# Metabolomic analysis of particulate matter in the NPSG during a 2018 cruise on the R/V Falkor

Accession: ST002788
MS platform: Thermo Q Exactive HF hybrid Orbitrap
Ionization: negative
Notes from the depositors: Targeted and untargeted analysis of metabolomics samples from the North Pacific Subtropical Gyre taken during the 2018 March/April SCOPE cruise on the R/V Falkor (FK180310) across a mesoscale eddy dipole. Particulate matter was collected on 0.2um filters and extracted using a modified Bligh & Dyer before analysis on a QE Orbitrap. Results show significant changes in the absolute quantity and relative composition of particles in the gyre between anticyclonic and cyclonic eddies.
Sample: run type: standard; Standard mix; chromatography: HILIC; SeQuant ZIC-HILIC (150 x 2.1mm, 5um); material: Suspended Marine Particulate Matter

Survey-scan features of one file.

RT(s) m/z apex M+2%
594 132.056 1.1e6 -
594 169.833 1.0e6 -
594 145.051 8.8e5 -
594 167.836 8.6e5 -
596 132.867 2.8e6 -
597 134.981 1.2e6 -
600 133.984 1.5e6 -
600 123.901 9.5e5 -
600 346.872 7.1e5 -
601 134.981 1.6e6 -
601 60.983 8.8e5 -
606 60.983 9.7e5 -
610 133.984 1.6e6 -
611 75.993 1.9e6 -
615 134.981 1.7e6 -
620 106.040 4.8e6 -
620 107.035 1.6e6 -
620 109.040 1.0e6 -
620 145.051 8.3e5 -
625 60.983 9.1e5 -
625 134.981 1.7e6 -
629 60.983 9.2e5 -
631 124.006 1.2e6 -
637 134.981 1.9e6 -
637 337.906 1.5e6 -
638 106.040 4.8e6 -
638 107.035 1.7e6 -
638 76.969 7.2e5 -
640 60.983 9.8e5 -
640 205.071 8.8e5 -
641 83.024 1.3e6 -
641 91.029 8.8e5 -
643 61.001 6.8e5 -
649 145.061 1.0e6 -
649 155.999 7.3e5 -
650 83.024 1.1e6 -
652 353.149 1.2e6 -
653 267.072 2.5e6 -
655 83.024 9.4e5 -
656 132.056 1.1e6 -
656 60.983 1.0e6 -
656 91.029 7.6e5 -
657 75.993 2.0e6 -
657 133.984 1.8e6 -
659 106.040 5.9e6 3
659 107.035 1.9e6 -
659 145.051 8.3e5 -
666 165.019 2.2e6 -
668 121.028 8.3e5 -
669 132.983 6.9e6 -
669 134.981 1.9e6 -
669 83.024 9.4e5 -
674 339.904 6.7e5 -
675 75.993 2.1e6 -
676 61.001 1.0e6 -
679 61.001 8.6e5 -
680 74.993 1.5e7 -
682 91.029 7.5e5 -
687 190.974 1.7e6 -
687 148.961 1.1e6 -
688 191.975 7.1e5 -
693 192.972 8.1e5 -
695 76.990 2.5e6 -
695 134.981 1.8e6 -
698 146.045 2.8e6 -
698 186.025 8.2e5 -
702 106.040 4.5e6 -
702 75.993 2.3e6 -
702 107.035 1.7e6 -
702 132.056 9.3e5 -
703 134.981 1.8e6 -
703 317.055 1.6e6 -
705 60.983 9.9e5 -
706 353.150 1.1e6 -
709 134.981 1.7e6 -
711 90.970 2.9e6 -
714 75.993 2.1e6 -
714 60.983 9.8e5 -
717 134.981 1.8e6 -
728 76.990 2.3e6 -
731 60.983 9.3e5 -
733 133.984 1.6e6 -
734 83.024 1.8e6 -
734 121.043 8.3e5 -
734 65.013 6.7e5 -
735 134.981 1.7e6 -
738 106.040 7.3e6 -
738 107.035 2.4e6 -
738 109.040 1.9e6 -
738 132.056 1.5e6 -
738 91.029 1.2e6 -
738 145.051 9.2e5 -
741 121.043 1.6e6 -
741 117.018 7.5e5 -
749 60.983 9.2e5 -
753 60.983 9.8e5 -
754 134.981 1.8e6 -
756 65.013 7.5e5 -
764 61.001 9.4e5 -
765 147.029 7.9e5 -
766 60.967 6.9e5 -
767 134.981 1.7e6 -
773 134.981 1.6e6 -
773 91.029 8.3e5 -
777 83.024 1.9e6 -
779 134.981 1.6e6 -
779 60.983 9.3e5 -
779 68.013 7.4e5 -
779 65.013 7.3e5 -
779 92.024 7.1e5 -
779 82.029 6.5e5 -
780 106.040 6.0e6 -
780 109.040 2.1e6 -
780 91.029 9.5e5 -
780 131.035 6.6e5 -
787 134.981 1.8e6 -
789 60.983 8.7e5 -
790 145.051 8.8e5 -
796 60.983 9.5e5 -
796 91.029 8.9e5 -
804 134.981 1.6e6 -
804 61.001 1.0e6 -
808 106.040 5.1e6 -
810 60.983 9.3e5 -
822 106.040 6.0e6 -
822 107.035 1.8e6 -
823 133.984 1.5e6 -
823 132.056 1.1e6 -
826 140.965 1.1e6 -
829 60.983 1.0e6 -
837 134.981 1.5e6 -
839 106.040 5.2e6 -
845 83.024 1.6e6 -
845 61.996 9.1e5 -
845 103.998 8.5e5 -
845 105.045 7.1e5 -
845 62.996 6.4e6 -
845 118.941 1.5e6 -
845 140.976 8.5e5 -
845 60.870 7.6e5 -
845 97.205 7.3e5 -
845 195.931 6.8e5 -
846 96.714 6.7e5 -
847 436.798 6.6e5 -
848 138.937 2.3e6 -
848 152.917 1.7e6 -
849 532.769 1.7e6 -
849 412.832 1.1e6 -
849 176.916 9.5e5 -
850 106.040 8.9e6 -
850 107.035 3.3e6 -
850 109.040 2.4e6 -
850 91.029 1.4e6 -
850 145.051 1.3e6 -
850 176.997 1.0e6 -
850 148.051 8.1e5 -
850 68.013 7.6e5 -
850 131.035 7.0e5 -
851 194.927 9.5e7 -
851 196.923 8.9e6 -
851 97.958 6.0e6 -
851 79.956 3.2e6 -
851 195.926 1.5e6 -
852 96.959 7.2e8 5
852 314.865 2.7e7 24
852 216.897 1.4e7 -
852 434.801 1.4e6 -
852 97.963 1.0e6 -
853 60.992 6.0e8 -
853 216.909 2.8e6 -
853 330.842 2.2e6 -
853 196.931 1.6e6 -
853 534.766 9.1e5 -
853 96.714 6.5e5 -
854 232.874 1.4e6 -
854 96.941 1.0e6 -
854 336.834 1.5e6 -
855 218.894 2.8e6 -
855 217.897 1.9e6 -
858 60.008 1.7e6 -
858 96.977 6.6e5 -
861 61.001 1.1e6 -
862 83.024 1.6e6 -
862 256.877 1.5e6 -
862 68.013 8.5e5 -
862 60.869 7.2e5 -
862 92.024 6.8e5 -
863 136.939 1.9e7 -
863 61.001 1.1e6 -
863 132.983 1.5e6 -
867 138.937 2.1e6 -
867 60.983 1.1e6 -
868 174.937 9.5e5 -
868 61.115 6.7e5 -
868 60.870 6.7e5 -
869 60.967 7.6e5 -
874 194.931 1.0e6 -
876 106.040 5.4e6 -
877 94.979 2.0e6 -
877 134.981 1.1e6 -
888 75.993 1.7e6 -
889 134.981 1.4e6 -
890 76.990 2.0e6 -
890 133.984 1.4e6 -
900 134.981 1.4e6 -
902 94.979 1.9e6 -
904 60.983 8.9e5 -
905 134.981 1.6e6 -
910 107.035 2.0e6 -
911 106.040 5.0e6 -
911 65.013 6.6e5 -
918 83.024 1.6e6 -
918 60.983 9.4e5 -
920 132.983 5.1e6 -
923 134.981 1.4e6 -
924 74.993 1.3e7 -
925 190.974 1.2e6 -
932 60.983 9.0e5 -
934 133.984 1.4e6 -
935 60.983 9.8e5 -
937 75.993 1.7e6 -
938 61.001 1.0e6 -
942 106.040 7.7e6 -
942 83.024 2.8e6 -
942 109.040 2.6e6 -
942 68.013 1.2e6 -
942 65.013 1.1e6 -
942 92.024 8.7e5 -
942 82.029 8.2e5 -
942 136.051 8.1e5 -
942 131.035 6.6e5 -
948 134.981 1.5e6 -
950 133.984 1.2e6 -
950 94.979 1.8e6 -
951 109.040 1.5e6 -
951 145.051 8.3e5 -
953 75.993 1.6e6 -
953 60.983 1.0e6 -
958 94.979 1.6e6 -
960 94.979 1.8e6 -
962 60.983 8.4e5 -
967 107.035 2.8e6 -
967 132.056 1.5e6 -
967 145.051 1.1e6 -
967 131.035 8.0e5 -
967 105.045 7.4e5 -
967 118.040 7.3e5 -
967 130.040 6.9e5 -
967 134.035 6.9e5 -
967 157.051 6.6e5 -
967 120.056 6.5e5 -
969 94.979 1.8e6 -
969 134.981 1.5e6 -
974 94.979 1.7e6 -
977 60.983 9.5e5 -
980 94.979 1.8e6 -
984 83.024 2.4e6 -
984 136.051 8.4e5 -
990 92.024 6.7e5 -
991 163.062 7.4e5 -
991 65.013 7.4e5 -
992 60.983 9.4e5 -
994 122.035 7.5e5 -
998 68.013 9.0e5 -
999 60.983 9.6e5 -
999 60.870 6.6e5 -
1001 75.993 1.7e6 -
1003 212.075 1.3e7 5
1004 156.012 1.8e6 -
1017 61.001 7.0e5 -
1019 75.993 1.6e6 -
1019 133.984 1.3e6 -
1024 106.040 8.7e6 2
1024 107.035 3.4e6 -
1024 109.040 2.7e6 -
1024 132.056 2.0e6 -
1024 91.029 1.6e6 -
1024 145.051 1.5e6 -
1024 148.051 1.1e6 -
1024 131.035 1.0e6 -
1024 122.035 1.0e6 -
1024 136.051 9.6e5 -
1024 120.056 9.0e5 -
1024 134.035 8.9e5 -
1024 105.045 8.7e5 -
1024 121.051 8.5e5 -
1024 65.013 7.4e5 -
1024 171.067 6.9e5 -
1024 133.051 6.7e5 -
1024 81.045 6.5e5 -
1024 159.067 6.5e5 -
1029 134.981 1.4e6 -
1030 92.024 7.9e5 -
1031 83.024 2.3e6 -
1031 68.013 1.1e6 -
1036 60.983 1.0e6 -
1040 96.959 9.1e5 -
1044 60.983 8.5e5 -
1051 60.983 9.3e5 -
1054 65.013 1.0e6 -
1054 68.013 9.7e5 -
1054 92.024 7.3e5 -
1054 82.029 6.9e5 -
1058 61.001 8.2e5 -
1066 61.001 1.1e6 -
1068 94.979 1.5e6 -
1070 106.040 5.4e6 -
1072 60.983 9.7e5 -
1073 94.979 1.5e6 -
1074 76.990 2.2e6 -
1080 60.967 6.8e5 -
1080 61.017 6.5e5 -
1081 94.979 1.6e6 -
1081 61.017 8.8e5 -
1084 60.983 9.9e5 -
1090 94.979 1.5e6 -
1091 75.993 1.7e6 -
1091 60.983 9.7e5 -
1092 60.870 6.7e5 -
1092 61.115 6.5e5 -
1096 132.056 1.3e6 -
1100 106.040 1.1e7 1
1100 107.035 4.0e6 -
1100 109.040 3.9e6 -
1100 83.024 3.6e6 -
1100 91.029 2.2e6 -
1100 145.051 1.9e6 -
1100 68.013 1.8e6 -
1100 148.051 1.3e6 -
1100 92.024 1.2e6 -
1100 82.029 1.2e6 -
1100 65.013 1.2e6 -
1100 122.035 1.1e6 -
1100 163.062 1.1e6 -
1100 136.051 1.0e6 -
1100 121.051 9.9e5 -
1100 131.035 9.9e5 -
1100 134.035 9.9e5 -
1100 120.056 9.4e5 -
1100 105.045 9.4e5 -
1100 107.024 8.9e5 -
1100 118.040 8.5e5 -
1100 130.040 8.2e5 -
1100 150.066 7.6e5 -
1100 65.997 7.4e5 -
1100 123.055 7.3e5 -
1100 157.051 7.3e5 -
1100 81.045 7.1e5 -
1100 124.051 6.8e5 -
1100 82.040 6.6e5 -
1103 94.979 1.6e6 -
1103 134.981 1.5e6 -
1112 60.983 9.9e5 -
1117 68.013 1.1e6 -
1117 136.051 7.9e5 -
1121 66.009 7.9e5 -
1123 61.001 1.0e6 -
1125 60.983 1.0e6 -
1127 133.984 1.2e6 -
1128 60.983 1.0e6 -
1138 134.981 1.4e6 -
1142 75.993 1.8e6 -
1143 107.035 2.8e6 -
1154 94.979 1.4e6 -
1158 60.983 9.6e5 -
1170 75.993 1.7e6 -
1171 60.983 7.4e5 -
1172 148.961 1.1e6 -
1174 107.035 1.7e6 -
1175 60.983 9.6e5 -
1178 107.035 2.0e6 -
1179 61.001 1.0e6 -
1180 68.013 1.2e6 -
1180 122.035 9.0e5 -
1181 65.013 9.5e5 -
1181 66.009 7.0e5 -
1190 109.040 3.2e6 -
1190 107.035 3.2e6 -
1190 68.013 1.4e6 -
1190 148.051 1.3e6 -
1190 136.051 1.1e6 -
1190 134.035 9.7e5 -
1190 131.035 9.6e5 -
1190 122.035 9.0e5 -
1190 82.029 8.7e5 -
1190 107.024 7.4e5 -
1195 100.984 8.3e5 -
1208 60.983 1.0e6 -
1215 121.051 8.8e5 -
1215 118.040 7.3e5 -
1218 66.009 8.6e5 -
1224 94.979 1.4e6 -
1229 83.024 2.9e6 -
1229 65.013 1.0e6 -
1230 157.051 6.6e5 -
1233 75.993 1.7e6 -
1240 60.983 1.0e6 -
1243 94.979 1.3e6 -
1244 90.970 3.4e6 -
1245 83.024 3.0e6 -
